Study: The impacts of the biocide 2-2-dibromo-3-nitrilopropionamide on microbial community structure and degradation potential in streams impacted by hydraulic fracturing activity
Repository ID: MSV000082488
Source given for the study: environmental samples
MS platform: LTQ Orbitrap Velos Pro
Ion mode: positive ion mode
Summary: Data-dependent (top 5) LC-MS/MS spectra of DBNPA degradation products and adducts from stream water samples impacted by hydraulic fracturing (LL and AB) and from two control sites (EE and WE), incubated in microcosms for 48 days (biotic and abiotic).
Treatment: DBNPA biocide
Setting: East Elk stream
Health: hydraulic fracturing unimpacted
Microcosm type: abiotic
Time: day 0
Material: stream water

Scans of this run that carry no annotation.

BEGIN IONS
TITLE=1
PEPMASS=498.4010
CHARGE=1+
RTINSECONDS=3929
170.1800 3
176.0127 3
176.1025 3
192.9510 3
198.8418 4
253.9254 4
284.3317 4
337.2134 6
338.0092 3
347.1000 3
354.2423 5
364.8593 4
371.3054 5
453.1234 7
453.3456 100
480.3558 11
481.3407 30
END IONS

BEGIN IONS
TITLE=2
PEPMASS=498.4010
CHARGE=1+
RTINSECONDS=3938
242.1374 4
244.2010 4
255.1702 8
272.1957 6
337.2115 33
354.2379 28
355.2222 23
371.2640 14
372.2490 11
382.2327 19
391.7406 10
392.2457 8
454.3471 7
455.3199 6
463.2911 11
464.2734 8
471.3492 6
481.0974 4
481.3014 76
481.3375 100
482.2846 22
482.3417 18
END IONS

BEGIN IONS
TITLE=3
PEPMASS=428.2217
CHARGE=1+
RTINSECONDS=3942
141.0911 63
149.0176 11
151.0336 10
159.1017 7
165.0490 8
169.0442 8
177.0492 8
179.0647 29
198.1488 6
215.1279 11
221.0754 12
225.0706 10
231.1709 5
235.0907 11
253.1016 13
297.2173 12
318.9217 8
323.1970 17
341.2065 5
383.1640 14
400.0475 5
410.3015 100
END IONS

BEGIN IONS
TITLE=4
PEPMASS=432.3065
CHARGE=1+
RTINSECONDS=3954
208.9531 17
210.9501 24
212.9482 4
213.2051 3
226.1475 4
251.2345 4
318.9223 12
319.9267 5
320.9193 100
321.9227 17
322.9160 75
335.0019 5
360.0697 7
387.0902 38
387.1785 39
387.1992 10
387.2387 4
389.0714 11
413.1654 4
414.0800 89
418.0873 6
419.8988 4
END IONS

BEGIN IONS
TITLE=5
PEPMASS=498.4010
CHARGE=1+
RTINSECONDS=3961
172.1646 5
191.9604 5
213.7591 5
299.7085 6
302.0493 7
335.9683 6
337.2146 8
337.7879 6
354.2401 12
369.7954 8
371.3036 9
382.2410 6
389.9918 5
390.9646 6
391.7468 11
453.3065 9
453.3451 100
470.3769 8
476.8506 6
480.1330 6
480.3560 15
481.3406 56
END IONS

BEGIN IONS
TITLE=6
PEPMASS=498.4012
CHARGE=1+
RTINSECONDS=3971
244.2016 5
255.1703 13
272.1963 8
305.1772 5
337.2121 35
354.2390 23
355.2227 17
368.2556 6
371.2646 8
372.2511 6
382.2341 21
391.7433 16
392.2481 5
454.2899 7
463.2906 6
464.2773 5
471.3533 6
481.1040 6
481.3021 64
481.3384 100
482.2858 22
482.3434 22
END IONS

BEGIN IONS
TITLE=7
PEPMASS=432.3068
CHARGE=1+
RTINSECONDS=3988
208.9531 18
209.1655 3
210.9503 18
293.2926 3
313.2366 9
318.9218 13
319.9252 6
320.9194 100
321.9227 15
322.9161 66
332.1967 5
333.2034 4
346.0529 4
369.1685 3
369.2236 3
375.0558 11
387.0909 21
387.1784 22
387.1993 7
414.0800 91
414.1143 4
414.2325 4
END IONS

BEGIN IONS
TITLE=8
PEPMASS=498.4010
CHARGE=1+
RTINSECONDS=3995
164.0988 5
233.0672 5
243.0219 5
244.9197 6
287.0811 9
331.3806 6
337.2134 13
356.1963 6
390.8376 6
391.7466 9
416.9227 6
435.2784 10
453.1234 66
453.3459 100
465.1943 7
480.3547 14
481.3410 55
END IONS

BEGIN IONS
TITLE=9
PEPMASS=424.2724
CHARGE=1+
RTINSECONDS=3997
187.7965 6
198.1490 31
210.1487 16
227.1758 8
228.1591 7
238.1072 26
239.1107 31
293.1856 16
297.2539 9
307.2020 20
309.1802 6
336.2294 11
337.2124 100
341.2079 7
354.2341 8
355.2227 6
355.2352 6
406.2693 12
406.3072 27
406.9297 6
407.1916 6
407.3909 5
END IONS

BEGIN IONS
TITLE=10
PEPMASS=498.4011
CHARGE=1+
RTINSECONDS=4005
244.2015 7
255.1699 10
337.2118 43
354.2385 34
355.2224 23
368.2184 7
371.2653 12
372.2507 8
382.2341 18
391.7434 13
392.2433 6
436.2780 5
454.1249 16
454.2897 5
454.3467 12
463.2906 5
464.2750 5
471.3510 8
481.3013 91
481.3375 100
482.2851 22
482.3429 19
END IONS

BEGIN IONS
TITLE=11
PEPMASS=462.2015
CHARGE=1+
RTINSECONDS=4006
141.0910 3
149.0365 4
163.0520 6
167.0470 5
175.0521 20
177.0677 100
223.0726 6
233.0938 13
241.0834 4
249.0889 5
251.1047 22
259.0495 3
269.0707 8
287.0816 16
307.1313 6
337.2527 3
343.1074 11
361.1181 22
381.1222 3
399.1323 3
417.1441 94
453.3407 5
END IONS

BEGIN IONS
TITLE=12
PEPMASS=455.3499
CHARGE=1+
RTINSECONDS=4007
209.1649 18
210.1488 4
210.1682 17
211.1522 4
226.1913 6
227.1948 6
327.2839 2
336.2281 6
337.2316 17
344.3102 1
418.3257 6
436.3362 100
437.3391 8
455.3495 71
END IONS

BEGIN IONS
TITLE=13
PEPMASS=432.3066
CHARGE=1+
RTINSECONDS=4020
208.9533 15
210.9507 10
233.1930 4
237.9762 4
293.6790 5
318.9221 9
319.9237 5
320.9193 80
321.9228 10
322.9159 51
356.4022 4
364.2811 5
387.0910 51
387.1786 26
387.2000 10
414.0803 100
415.0862 6
415.2522 6
418.0869 5
END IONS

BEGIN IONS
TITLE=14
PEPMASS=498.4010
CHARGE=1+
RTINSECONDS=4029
131.8731 4
192.7699 6
206.0351 4
237.7464 5
328.7953 4
337.2113 6
341.6924 4
347.9315 4
354.2416 7
358.2104 4
363.1359 4
371.3011 7
391.7426 8
407.3168 5
419.6620 5
435.2736 5
453.1226 35
453.3454 100
460.0734 5
470.3691 6
480.3562 11
481.3409 34
END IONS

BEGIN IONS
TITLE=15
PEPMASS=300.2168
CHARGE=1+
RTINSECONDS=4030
185.2019 5
193.1386 36
198.1488 8
199.1518 7
208.1906 5
234.1772 5
237.1850 5
250.1544 12
255.1702 85
263.3110 5
281.7982 5
282.1185 5
282.1671 6
282.1949 14
282.2093 10
282.6940 8
283.1649 5
283.2017 100
290.7066 24
291.1980 65
291.2098 43
291.6995 8
END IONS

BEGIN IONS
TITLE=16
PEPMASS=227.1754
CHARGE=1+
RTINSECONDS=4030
63.9578 3
65.9059 2
89.9926 3
100.1121 4
101.1152 5
126.9620 3
147.9834 3
164.1453 6
194.1134 3
208.9757 3
210.1683 100
220.9122 2
END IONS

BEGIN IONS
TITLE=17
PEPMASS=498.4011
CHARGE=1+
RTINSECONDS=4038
255.1702 11
336.2279 6
337.2115 38
354.2384 29
355.2224 25
371.2649 6
372.2503 7
382.2333 17
391.7440 14
392.2442 5
454.1213 3
454.2898 7
454.3481 5
455.0306 4
455.3232 5
463.2920 7
471.3519 6
476.8444 5
481.3015 79
481.3378 100
482.2855 22
482.3422 19
END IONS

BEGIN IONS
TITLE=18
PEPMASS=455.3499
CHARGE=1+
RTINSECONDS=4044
209.1650 17
210.1489 4
210.1682 16
211.1521 4
226.1914 5
227.1948 5
228.1595 1
327.2838 3
336.2282 6
337.2317 17
344.3102 2
418.3258 6
436.3362 100
437.3394 3
455.3495 68
END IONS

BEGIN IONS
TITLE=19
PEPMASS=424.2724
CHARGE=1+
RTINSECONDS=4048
162.8602 5
198.1492 19
205.1937 6
209.8892 4
210.1487 9
222.2071 4
227.1759 6
241.2360 11
292.7464 4
293.1859 16
297.2516 5
307.2006 11
336.2291 9
337.2122 50
359.2926 5
361.2042 100
367.7159 4
369.0735 4
396.2660 5
397.0791 5
406.0367 7
406.3060 23
END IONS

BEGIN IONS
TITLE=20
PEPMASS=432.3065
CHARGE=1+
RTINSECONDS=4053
208.9541 4
210.9504 9
237.1318 5
267.1229 6
318.9220 5
319.9267 4
320.9194 37
321.9226 8
322.9163 23
332.0377 4
333.2002 4
361.0410 10
369.1886 6
369.2054 7
369.2268 6
377.0888 4
386.0884 5
387.0904 32
387.1801 100
387.2427 4
414.0800 86
418.0841 3
END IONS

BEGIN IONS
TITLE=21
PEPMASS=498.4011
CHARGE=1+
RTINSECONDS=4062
128.0540 5
143.0082 4
193.2285 5
202.0206 5
225.9152 6
274.2159 5
281.0184 5
294.3228 5
354.2414 9
371.3037 7
379.2937 6
390.9301 5
391.7448 8
435.2780 12
449.4274 6
453.1224 24
453.3455 100
470.3732 9
480.3575 12
481.3411 52
493.8273 5
END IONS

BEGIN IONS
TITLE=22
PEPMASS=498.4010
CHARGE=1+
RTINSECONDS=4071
241.1555 4
255.1705 7
272.1972 6
337.2111 35
354.2383 24
355.2228 25
371.2655 7
372.2525 4
382.2326 17
391.7433 24
392.2444 6
454.1243 6
454.2935 5
454.3460 8
463.2930 4
464.2762 7
471.3503 6
481.3017 63
481.3382 100
482.2846 19
482.3135 5
482.3434 19
END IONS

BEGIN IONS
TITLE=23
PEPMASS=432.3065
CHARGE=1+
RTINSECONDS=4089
121.8888 4
208.9530 14
210.1489 4
210.9503 12
313.0992 4
318.9230 11
319.9244 7
320.9192 75
321.9222 10
322.9161 47
331.1305 32
332.1980 8
333.2005 7
351.2181 4
369.2060 5
369.2270 9
387.0906 35
387.1786 42
387.2372 4
414.0804 100
414.2325 4
418.0872 7
END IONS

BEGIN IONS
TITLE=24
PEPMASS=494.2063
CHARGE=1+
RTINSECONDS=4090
393.0877 18
449.0996 23
449.1507 100
END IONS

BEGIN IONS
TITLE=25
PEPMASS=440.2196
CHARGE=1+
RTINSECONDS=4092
202.0501 18
209.1640 9
265.0637 7
295.2379 11
308.1606 21
309.1629 10
309.1810 17
336.2269 9
337.2122 29
354.2387 50
355.2231 75
359.1883 8
395.0660 35
395.1243 71
395.2994 13
412.0935 100
413.0767 79
421.3180 9
422.1136 79
422.2706 9
422.3021 89
423.1161 10
END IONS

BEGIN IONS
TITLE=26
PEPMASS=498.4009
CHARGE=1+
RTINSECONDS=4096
158.0455 5
165.8387 5
294.9255 5
336.2158 6
337.7938 4
371.3038 8
371.8614 5
391.7453 10
453.1223 42
453.3456 100
480.3410 5
480.3535 5
481.3403 27
END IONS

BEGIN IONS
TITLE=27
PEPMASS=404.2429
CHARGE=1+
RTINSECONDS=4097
112.9909 4
117.9046 4
123.9342 4
138.9440 4
182.2113 5
182.8252 4
183.2102 4
237.8226 5
297.1669 4
301.7526 5
331.7442 9
340.2202 13
341.2331 16
359.0599 7
365.2435 5
370.2415 12
371.2436 8
372.2466 100
386.0751 6
386.2375 20
395.2778 60
404.2459 5
END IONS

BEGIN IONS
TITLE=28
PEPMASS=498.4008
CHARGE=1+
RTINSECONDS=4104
241.1561 5
255.1702 10
337.2120 23
354.2385 28
355.2225 25
368.2551 5
371.2641 10
382.2334 19
391.7440 15
392.2428 11
409.1034 5
454.1216 8
454.2892 8
454.3470 10
455.3224 6
463.2893 13
464.2755 6
481.3013 100
481.3374 88
482.2844 24
482.3195 10
482.3442 10
END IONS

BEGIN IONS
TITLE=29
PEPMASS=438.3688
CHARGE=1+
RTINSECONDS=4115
202.0499 3
308.1606 5
337.2128 2
339.2369 2
354.2389 16
393.3113 10
394.1398 8
394.3146 100
395.0657 2
396.1898 1
407.2897 2
412.0739 3
412.0958 12
413.0839 2
421.2687 7
421.3177 3
422.1133 12
422.1716 4
422.3010 3
END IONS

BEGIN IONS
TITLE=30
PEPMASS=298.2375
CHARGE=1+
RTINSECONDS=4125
108.0439 6
156.9394 5
171.1126 8
198.1488 10
210.1488 14
211.1515 9
235.1693 100
241.1570 5
253.1278 15
253.1640 14
253.1799 18
269.9570 5
276.6983 5
280.0981 10
280.1293 7
280.1903 25
281.1851 15
282.1941 10
284.0867 7
289.0789 90
289.6981 6
290.0818 5
END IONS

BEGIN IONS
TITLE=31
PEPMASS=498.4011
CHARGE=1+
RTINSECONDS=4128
175.1720 5
180.0609 5
217.0016 5
223.2421 5
246.8326 5
294.2453 5
295.7394 5
307.0505 5
354.2402 10
364.3945 5
372.3452 6
382.2364 5
391.7447 13
406.8831 5
427.2838 5
435.2774 11
453.3452 100
463.1681 5
467.5366 6
480.3541 14
481.3412 44
486.5624 5
END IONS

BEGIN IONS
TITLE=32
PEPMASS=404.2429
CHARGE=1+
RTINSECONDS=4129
103.0191 5
176.0052 5
205.9697 4
206.9691 4
211.7878 5
242.1372 4
244.8805 4
266.8020 4
331.7457 9
337.2117 7
340.2219 10
357.8719 5
359.0215 4
370.2426 11
371.2443 12
371.9813 7
372.2470 100
386.2359 30
395.2774 46
396.1576 5
398.0918 4
404.2444 5
END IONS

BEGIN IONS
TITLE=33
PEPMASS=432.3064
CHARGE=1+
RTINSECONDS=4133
110.1401 4
155.8034 4
187.2076 4
208.9534 5
210.9499 9
267.1234 7
318.9209 4
320.9193 37
321.9236 5
322.9162 28
365.1961 3
369.1663 5
369.2044 5
369.2275 9
386.0890 5
387.0906 33
387.1789 62
387.1997 14
414.0801 100
415.0636 5
418.0864 13
424.1385 4
END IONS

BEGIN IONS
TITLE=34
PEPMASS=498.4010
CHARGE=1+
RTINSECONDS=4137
196.0296 5
242.1367 7
244.2011 9
331.9719 5
336.2123 6
337.2114 57
354.2377 32
355.2219 53
368.2553 9
371.2657 10
372.2469 6
382.2336 20
391.7427 27
415.3984 5
454.2857 5
454.3462 14
464.2735 9
471.3699 5
481.3019 76
481.3381 100
482.2852 28
482.3435 20
END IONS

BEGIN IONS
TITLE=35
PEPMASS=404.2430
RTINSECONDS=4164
171.0140 4
182.1328 4
196.9842 4
231.8100 4
252.7514 4
331.7466 5
337.2166 5
340.2197 8
341.1949 4
359.0567 5
363.3542 4
370.2411 14
371.2451 10
372.2469 100
374.0937 9
374.4095 4
386.2363 14
386.2585 6
389.1190 17
394.7873 4
395.2779 47
395.7829 5
END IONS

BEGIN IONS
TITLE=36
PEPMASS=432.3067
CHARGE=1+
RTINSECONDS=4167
105.0680 1
123.1663 1
208.9545 1
210.9503 2
244.9808 1
263.0922 2
267.1229 5
281.1019 4
320.9193 12
321.9232 2
322.9159 8
332.1974 1
351.2151 2
363.9861 1
369.1689 3
369.2264 5
386.0867 2
387.0902 15
387.1799 100
387.2411 2
414.0801 30
418.0870 3
END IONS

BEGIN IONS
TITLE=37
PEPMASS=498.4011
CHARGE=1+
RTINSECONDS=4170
216.1247 9
255.1715 12
272.1971 5
291.1954 7
295.2523 5
336.2288 5
337.2136 33
354.2407 26
355.2245 30
368.2541 5
371.2657 11
372.2500 9
382.2350 17
391.7448 28
392.2467 12
421.9551 5
454.3506 11
463.2937 7
481.3044 73
481.3405 100
482.2867 18
482.3445 16
END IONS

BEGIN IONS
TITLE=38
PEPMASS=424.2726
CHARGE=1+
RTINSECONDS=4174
133.8539 9
144.9856 7
180.1386 8
198.1490 28
210.1487 17
213.9839 7
224.1667 6
293.1864 22
307.2014 19
336.2302 19
337.2123 100
355.2454 8
361.2349 8
379.2148 30
379.2684 21
379.3037 11
394.0553 7
406.0336 14
406.2680 18
406.3080 35
407.0411 8
416.0402 6
END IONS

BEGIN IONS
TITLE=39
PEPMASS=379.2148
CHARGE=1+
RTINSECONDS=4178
177.0220 1
183.1742 9
184.1775 1
195.0322 5
239.2014 2
255.1955 10
257.2016 3
289.1641 2
323.0570 1
332.0744 2
333.0879 4
349.0827 3
350.0853 18
351.0828 8
351.1005 13
352.1013 2
361.2043 100
361.2615 1
361.2905 2
362.2689 34
END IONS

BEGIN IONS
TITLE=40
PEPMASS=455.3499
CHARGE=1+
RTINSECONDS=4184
209.1650 17
210.1489 3
210.1682 17
211.1522 3
226.1914 5
227.1949 5
327.2839 2
336.2282 6
337.2317 17
344.3101 1
418.3257 6
436.3362 100
437.3394 5
455.3496 68
END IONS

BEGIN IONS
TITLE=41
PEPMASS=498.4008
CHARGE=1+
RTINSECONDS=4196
188.9364 5
232.0044 5
234.8079 5
244.2027 7
255.1712 10
337.2135 12
354.2384 15
367.8414 5
370.7337 5
371.3032 12
391.7456 14
435.2748 13
445.8074 5
452.3351 7
453.3450 100
469.3077 5
470.3714 7
476.3476 7
480.1280 12
480.3567 23
481.1025 5
481.3403 94
END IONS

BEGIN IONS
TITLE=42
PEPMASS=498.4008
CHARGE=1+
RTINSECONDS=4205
244.2018 6
255.1701 11
272.1964 5
336.2275 7
337.2119 36
354.2377 25
355.2220 20
368.2541 6
369.2373 21
371.2646 8
372.2485 10
382.2331 13
391.7417 7
454.3110 7
454.3453 7
464.2718 5
471.3510 5
481.3013 56
481.3375 100
482.2845 20
482.3115 6
482.3423 18
END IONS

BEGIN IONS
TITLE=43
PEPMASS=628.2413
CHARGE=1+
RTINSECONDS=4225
185.0140 10
241.0404 21
251.1057 48
259.0511 13
269.0719 27
269.1161 7
307.1321 11
315.0777 8
325.1427 21
333.0880 21
343.1089 42
361.0747 9
361.1195 12
379.0859 10
399.1353 9
417.1461 45
425.0912 8
453.1228 29
509.1491 31
527.1597 23
583.1865 100
595.4092 10
END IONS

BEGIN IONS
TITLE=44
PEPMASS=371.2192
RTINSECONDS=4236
124.9999 3
133.0860 9
169.0261 5
185.1901 1
187.0367 4
210.1489 1
213.0523 4
227.1757 3
231.0629 87
244.2021 11
273.2426 3
283.1670 2
336.2282 10
337.2123 35
338.2158 3
339.2185 3
353.2072 1
353.2549 6
354.2388 100
END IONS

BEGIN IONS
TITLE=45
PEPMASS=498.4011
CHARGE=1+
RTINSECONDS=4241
127.8330 5
244.2023 10
282.2668 5
337.2118 30
354.2382 22
355.1787 5
355.2232 23
368.2538 8
371.2630 7
372.2484 6
382.2341 12
423.1992 6
436.2768 5
454.3464 19
463.3219 5
464.2722 6
481.1073 6
481.3018 57
481.3382 100
482.2865 18
482.3172 9
482.3453 18
END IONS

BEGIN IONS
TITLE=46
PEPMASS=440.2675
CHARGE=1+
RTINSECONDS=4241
186.9254 2
193.0167 2
198.1490 4
202.0503 2
211.0270 4
227.1760 2
244.2020 14
297.2549 3
314.2802 12
337.2126 21
347.7805 2
354.2391 28
364.2936 2
378.2028 26
396.2135 11
413.0773 18
414.0788 3
422.3009 6
423.1158 5
423.3336 33
424.2830 2
424.3173 100
END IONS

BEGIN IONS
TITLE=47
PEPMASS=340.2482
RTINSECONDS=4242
182.1534 1
209.1651 3
210.1489 26
211.1523 2
227.1754 17
228.1594 6
255.1707 1
267.7228 2
268.2239 1
276.7277 100
277.2295 20
285.2414 1
308.1604 1
308.2049 1
322.0349 4
322.2113 2
322.2494 4
323.1964 10
331.2540 62
331.7556 12
END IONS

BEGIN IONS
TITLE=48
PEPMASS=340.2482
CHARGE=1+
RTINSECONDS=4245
209.1653 5
210.1490 39
211.1522 13
226.1439 4
227.1755 22
228.1591 7
228.1786 6
229.1625 3
268.2242 3
276.7278 68
277.2295 100
277.7311 20
278.2318 2
309.1817 3
323.1964 45
323.2330 4
324.2005 6
326.2759 2
331.2540 24
331.7558 75
332.2572 18
332.7582 2
END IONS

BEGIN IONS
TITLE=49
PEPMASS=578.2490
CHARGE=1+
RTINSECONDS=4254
177.0685 29
201.1130 18
209.0585 100
233.0950 26
257.1396 35
265.0847 17
269.0716 42
275.1499 21
293.1163 64
301.0616 50
343.1091 26
349.1426 27
361.1199 15
367.1529 41
385.1194 21
403.1300 26
417.1460 35
441.1457 16
459.1567 95
477.1667 15
515.1831 85
533.1938 83
END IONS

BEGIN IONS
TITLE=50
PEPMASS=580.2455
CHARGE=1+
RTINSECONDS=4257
177.0674 19
201.1116 18
209.0572 54
211.0542 54
257.1378 31
271.0673 37
293.1144 34
295.1118 27
303.0571 57
345.1035 25
349.1405 17
367.1509 26
369.1481 25
387.1144 19
405.1247 26
419.1403 25
443.1406 21
461.1512 100
517.1768 79
535.1880 73
562.3948 47
563.3788 24
END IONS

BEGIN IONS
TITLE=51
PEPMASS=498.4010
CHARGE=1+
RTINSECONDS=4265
132.8796 6
193.8577 6
196.0979 7
206.8411 7
241.0523 7
255.1559 6
271.7206 6
276.0846 7
337.2032 6
344.1146 7
354.2409 10
380.7951 6
413.6863 8
437.2849 6
453.3455 100
480.3564 10
481.1037 8
481.3400 40
END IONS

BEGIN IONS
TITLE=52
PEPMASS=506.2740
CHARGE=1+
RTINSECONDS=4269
130.8545 4
201.1647 4
237.8043 4
289.8214 4
305.8547 4
326.1958 4
331.3441 4
352.7829 5
384.0512 11
385.0496 5
412.0449 57
413.0490 21
417.7689 4
443.2063 100
443.2656 7
453.3321 7
480.0275 4
487.0910 17
488.0947 10
END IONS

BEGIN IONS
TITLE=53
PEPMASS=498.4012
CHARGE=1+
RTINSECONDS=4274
169.8344 5
255.1720 9
297.8775 4
336.2311 7
337.2137 26
354.2401 19
355.2243 18
371.2676 7
372.2522 9
382.2362 7
391.7440 6
393.2999 4
425.4028 5
453.3422 6
454.3481 22
457.2511 5
472.4522 4
481.1109 5
481.3039 48
481.3404 100
482.2880 17
482.3450 25
END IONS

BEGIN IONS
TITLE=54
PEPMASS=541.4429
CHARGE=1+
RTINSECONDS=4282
164.9649 4
201.1025 100
244.0794 5
247.0729 4
293.0895 5
337.2129 9
339.3837 4
420.1715 4
424.3179 7
424.9535 5
453.3444 16
458.2269 4
480.3078 4
483.1400 4
508.8746 5
523.1142 40
523.3845 19
524.3470 7
END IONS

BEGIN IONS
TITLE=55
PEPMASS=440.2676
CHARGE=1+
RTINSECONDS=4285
193.0171 3
198.1494 3
202.0492 2
210.1487 3
211.0267 3
227.1756 3
244.2022 14
297.2536 3
314.2804 10
336.2284 5
337.2122 19
354.2390 29
378.2026 16
395.0651 5
396.2133 3
412.0926 7
413.0771 36
422.1129 4
422.3026 8
423.1157 7
423.3331 31
424.3173 100
END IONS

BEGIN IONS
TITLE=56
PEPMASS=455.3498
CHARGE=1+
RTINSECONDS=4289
209.1648 21
210.1488 4
210.1681 21
211.1521 4
211.1716 1
226.1913 6
227.1947 5
327.2836 2
336.2278 6
337.2314 18
338.2335 3
344.3096 2
418.3255 6
419.3291 1
435.3319 2
436.3362 100
437.3390 34
455.3494 45
END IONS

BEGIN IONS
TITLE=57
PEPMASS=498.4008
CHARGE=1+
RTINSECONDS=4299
131.8880 5
158.9588 5
165.9720 4
176.1913 5
194.1149 6
268.2185 4
274.2404 5
296.2408 6
391.7448 12
424.0889 6
453.3448 100
476.8418 5
480.3541 15
481.3413 30
491.8891 6
END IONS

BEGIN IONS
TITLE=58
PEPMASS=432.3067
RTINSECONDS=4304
105.0685 1
249.1114 2
263.0909 2
267.1227 35
281.1017 5
320.9193 3
322.9160 1
332.1973 2
369.1692 6
369.2266 2
369.2639 2
386.0875 1
387.0886 7
387.1795 100
403.1037 2
414.0797 9
418.0876 1
418.1250 1
END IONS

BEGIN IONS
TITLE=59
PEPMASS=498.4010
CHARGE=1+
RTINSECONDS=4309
201.8237 5
216.1227 9
310.3681 4
320.3264 5
337.2114 31
345.3886 4
354.2374 19
355.2231 27
371.2657 10
382.2330 8
391.7430 36
392.2435 12
396.1953 5
454.2943 5
454.3456 15
471.3519 8
479.0673 5
481.3026 46
481.3378 100
482.2850 15
482.3424 19
492.9287 5
END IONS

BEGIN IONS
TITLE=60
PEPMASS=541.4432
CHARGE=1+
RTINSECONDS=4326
142.0217 4
183.9030 5
201.1024 100
206.9533 4
227.1859 4
232.9669 5
314.2769 7
331.9667 4
337.2115 10
355.2245 5
365.0826 6
377.6978 5
393.9230 5
424.3169 19
451.1125 6
453.3434 29
523.1138 41
523.3846 27
524.3448 14
END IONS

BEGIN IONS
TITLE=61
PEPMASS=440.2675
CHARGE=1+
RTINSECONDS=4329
198.1495 3
202.0500 10
203.0531 3
210.1487 3
227.1741 3
244.2019 16
297.2531 3
314.2802 14
336.2279 5
337.2125 14
354.2387 30
367.0905 2
378.2028 15
395.0670 10
412.0927 21
413.0773 59
414.0785 4
422.1136 16
422.3015 6
423.1171 25
423.3332 32
424.3170 100
END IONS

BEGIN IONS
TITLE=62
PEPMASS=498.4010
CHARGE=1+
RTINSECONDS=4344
229.8918 6
254.9929 5
255.1705 9
258.1808 5
336.2267 7
337.2124 28
354.2388 18
355.2227 18
368.2512 6
371.2657 7
372.2484 8
382.2339 6
391.7425 31
392.2446 11
454.3463 16
478.5307 5
479.3570 4
481.3022 35
481.3377 100
482.2849 28
482.3153 7
482.3448 9
END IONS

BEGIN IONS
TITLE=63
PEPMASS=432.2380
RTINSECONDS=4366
119.0477 1
249.1123 6
251.1278 11
265.1065 1
267.1227 100
281.1021 2
369.1701 7
387.0896 4
387.1773 46
387.1966 39
414.0802 5
418.0871 1
END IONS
